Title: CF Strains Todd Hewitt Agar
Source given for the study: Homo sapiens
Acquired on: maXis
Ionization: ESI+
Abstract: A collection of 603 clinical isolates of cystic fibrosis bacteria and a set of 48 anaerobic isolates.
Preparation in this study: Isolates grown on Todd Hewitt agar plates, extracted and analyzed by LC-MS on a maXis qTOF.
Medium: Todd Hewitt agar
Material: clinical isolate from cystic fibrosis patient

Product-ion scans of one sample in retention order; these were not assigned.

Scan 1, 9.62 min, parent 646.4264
data <- data.frame(mz = c(107.968, 130.157, 133.102, 195.100, 223.099, 234.147, 241.108, 242.109, 262.144, 280.153, 403.208, 404.204, 460.260, 474.284, 515.324, 532.298, 534.306, 586.411, 587.400, 589.359, 644.415, 646.431),
  abundance = c(6, 9, 9, 8, 9, 16, 7, 8, 11, 18, 13, 8, 6, 12, 7, 9, 9, 18, 11, 7, 7, 100))

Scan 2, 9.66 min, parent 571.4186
data <- data.frame(mz = c(111.124, 132.099, 163.076, 166.085, 171.084, 177.112, 181.045, 195.061, 205.121, 205.159, 207.059, 253.107, 257.149, 284.094, 319.178, 379.174, 414.210, 429.178, 459.254, 569.328, 569.540, 571.421),
  abundance = c(9, 8, 9, 9, 8, 9, 8, 8, 8, 8, 8, 8, 8, 9, 8, 8, 8, 8, 9, 8, 10, 100))

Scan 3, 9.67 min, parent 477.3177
data <- data.frame(mz = c(124.117, 125.134, 137.132, 153.054, 172.094, 189.091, 193.075, 225.186, 241.185, 289.108, 307.102, 311.291, 312.299, 314.243, 347.181, 368.684, 389.345, 474.290, 474.320, 475.279, 475.310, 477.313),
  abundance = c(9, 11, 11, 13, 10, 10, 10, 9, 9, 10, 11, 100, 12, 10, 9, 11, 11, 10, 11, 16, 9, 59))

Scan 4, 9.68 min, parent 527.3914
data <- data.frame(mz = c(124.108, 132.104, 168.094, 185.089, 199.130, 217.099, 262.829, 264.010, 325.291, 330.149, 357.153, 361.762, 377.122, 435.259, 441.243, 457.199, 467.204, 481.260, 525.070, 525.430, 525.845, 527.392),
  abundance = c(4, 5, 4, 4, 4, 5, 4, 4, 4, 5, 4, 5, 4, 4, 5, 4, 4, 5, 4, 6, 5, 100))

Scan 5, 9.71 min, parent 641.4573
data <- data.frame(mz = c(190.156, 216.139, 232.129, 233.134, 234.149, 235.132, 244.132, 253.141, 260.124, 262.143, 263.155, 278.138, 280.155, 281.158, 298.165, 340.177, 420.160, 477.320, 532.291, 584.390, 639.428, 641.450),
  abundance = c(20, 35, 28, 23, 28, 25, 22, 17, 43, 45, 17, 38, 100, 24, 49, 29, 18, 82, 24, 30, 24, 56))

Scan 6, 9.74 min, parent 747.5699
data <- data.frame(mz = c(108.088, 115.077, 117.090, 195.011, 255.162, 365.197, 389.255, 447.297, 468.830, 495.269, 551.314, 573.340, 609.404, 663.486, 664.507, 685.484, 686.475, 686.514, 744.467, 745.495, 745.537, 747.580),
  abundance = c(18, 17, 51, 18, 15, 16, 15, 16, 16, 18, 21, 18, 17, 19, 19, 25, 17, 19, 17, 34, 22, 100))

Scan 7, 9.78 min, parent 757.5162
data <- data.frame(mz = c(117.094, 124.044, 131.944, 157.103, 159.143, 165.138, 176.137, 184.076, 186.125, 196.137, 206.134, 215.143, 281.060, 284.812, 360.244, 365.156, 395.319, 423.311, 504.402, 592.502, 755.519, 757.516),
  abundance = c(27, 17, 15, 32, 16, 16, 22, 15, 16, 17, 32, 25, 15, 16, 16, 17, 17, 20, 18, 24, 16, 100))

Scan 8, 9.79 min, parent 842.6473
data <- data.frame(mz = c(132.102, 147.045, 184.073, 185.127, 203.128, 248.069, 253.174, 297.095, 303.154, 313.159, 316.220, 319.104, 394.229, 401.883, 504.331, 511.337, 531.917, 535.416, 730.522, 838.543, 840.630, 842.646),
  abundance = c(10, 15, 12, 14, 15, 15, 11, 18, 10, 10, 12, 10, 15, 10, 11, 14, 14, 11, 22, 12, 32, 100))

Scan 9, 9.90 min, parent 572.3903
data <- data.frame(mz = c(169.100, 174.130, 192.107, 202.119, 220.134, 221.050, 248.129, 266.140, 288.121, 294.176, 331.975, 348.143, 400.238, 457.296, 460.266, 461.269, 512.368, 513.375, 532.447, 569.427, 569.488, 572.390),
  abundance = c(8, 9, 9, 14, 9, 8, 19, 22, 18, 9, 8, 10, 15, 8, 33, 12, 10, 17, 9, 15, 9, 100))

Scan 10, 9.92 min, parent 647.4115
data <- data.frame(mz = c(87.047, 117.091, 136.081, 171.123, 175.114, 217.122, 235.129, 236.143, 246.127, 263.125, 267.080, 278.137, 281.136, 288.223, 299.148, 372.244, 475.260, 535.287, 538.334, 588.383, 645.433, 647.411),
  abundance = c(19, 15, 19, 14, 15, 14, 27, 14, 19, 34, 14, 22, 62, 14, 19, 15, 18, 20, 15, 21, 17, 100))

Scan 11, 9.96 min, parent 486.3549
data <- data.frame(mz = c(62.025, 118.091, 181.097, 184.894, 196.984, 199.142, 239.213, 265.068, 265.806, 285.151, 295.153, 299.145, 318.146, 319.004, 319.317, 321.118, 338.341, 374.232, 374.294, 483.368, 483.417, 486.353),
  abundance = c(16, 16, 16, 17, 17, 14, 18, 23, 13, 14, 15, 13, 14, 18, 21, 27, 17, 65, 14, 25, 15, 100))

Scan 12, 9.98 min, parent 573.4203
data <- data.frame(mz = c(154.034, 177.087, 177.135, 185.898, 193.083, 197.080, 241.073, 247.103, 248.086, 248.120, 297.054, 316.873, 331.231, 332.233, 377.245, 460.262, 461.296, 513.382, 513.397, 571.348, 571.499, 573.419),
  abundance = c(13, 31, 14, 14, 13, 13, 16, 42, 35, 16, 15, 13, 20, 13, 14, 20, 58, 15, 20, 17, 20, 100))
